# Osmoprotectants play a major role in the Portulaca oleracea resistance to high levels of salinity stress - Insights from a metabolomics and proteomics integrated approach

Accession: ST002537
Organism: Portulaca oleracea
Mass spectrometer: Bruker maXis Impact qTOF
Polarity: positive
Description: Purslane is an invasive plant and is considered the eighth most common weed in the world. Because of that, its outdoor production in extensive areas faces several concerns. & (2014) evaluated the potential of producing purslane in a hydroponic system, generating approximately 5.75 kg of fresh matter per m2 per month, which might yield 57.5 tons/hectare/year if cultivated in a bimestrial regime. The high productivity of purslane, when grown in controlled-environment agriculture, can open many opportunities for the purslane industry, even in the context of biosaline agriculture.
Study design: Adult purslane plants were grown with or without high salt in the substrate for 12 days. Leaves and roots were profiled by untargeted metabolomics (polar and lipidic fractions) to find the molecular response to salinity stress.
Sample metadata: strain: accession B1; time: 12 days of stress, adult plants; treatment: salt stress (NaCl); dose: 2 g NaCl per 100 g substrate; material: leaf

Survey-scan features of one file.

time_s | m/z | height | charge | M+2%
6 | 328.321 | 2.8e3 | - | -
6 | 356.352 | 2.3e3 | - | -
6 | 377.329 | 2.2e3 | - | -
6 | 546.400 | 2.2e3 | - | -
6 | 678.478 | 2.1e3 | - | -
6 | 308.032 | 1.9e3 | - | -
6 | 311.239 | 1.9e3 | - | -
6 | 298.347 | 1.6e3 | - | -
6 | 512.415 | 1.5e3 | - | -
6 | 430.914 | 6.7e4 | 1 | -
6 | 446.887 | 1.2e4 | - | -
6 | 838.836 | 8.5e3 | - | -
6 | 702.862 | 7.9e3 | - | -
6 | 566.887 | 7.3e3 | - | -
6 | 294.939 | 6.9e3 | - | -
6 | 974.810 | 5.5e3 | - | -
6 | 1110.785 | 4.8e3 | - | -
6 | 854.812 | 2.9e3 | - | -
6 | 315.139 | 2.8e3 | - | -
6 | 718.835 | 2.5e3 | - | -
6 | 582.862 | 2.2e3 | - | -
6 | 369.315 | 2.1e3 | - | -
6 | 1574.976 | 1.5e3 | - | -
7 | 323.330 | 2.9e4 | 1 | -
7 | 360.333 | 1.9e3 | - | -
7 | 358.316 | 1.9e3 | - | -
7 | 801.550 | 1.7e3 | - | -
7 | 622.029 | 6.3e5 | 1 | 2
7 | 922.009 | 5.3e5 | 1 | 2
7 | 1221.989 | 3.4e5 | 1 | 4
7 | 1521.970 | 1.5e5 | 1 | 7
7 | 296.303 | 1.3e4 | - | -
7 | 1195.820 | 3.6e3 | 1 | -
7 | 922.774 | 1.6e3 | - | -
8 | 659.984 | 2.7e3 | - | -
9 | 959.964 | 4.0e3 | 1 | -
9 | 1259.942 | 3.8e3 | 1 | -
9 | 1559.926 | 4.1e3 | 1 | -
10 | 471.795 | 4.1e3 | - | -
10 | 453.783 | 2.2e3 | - | -
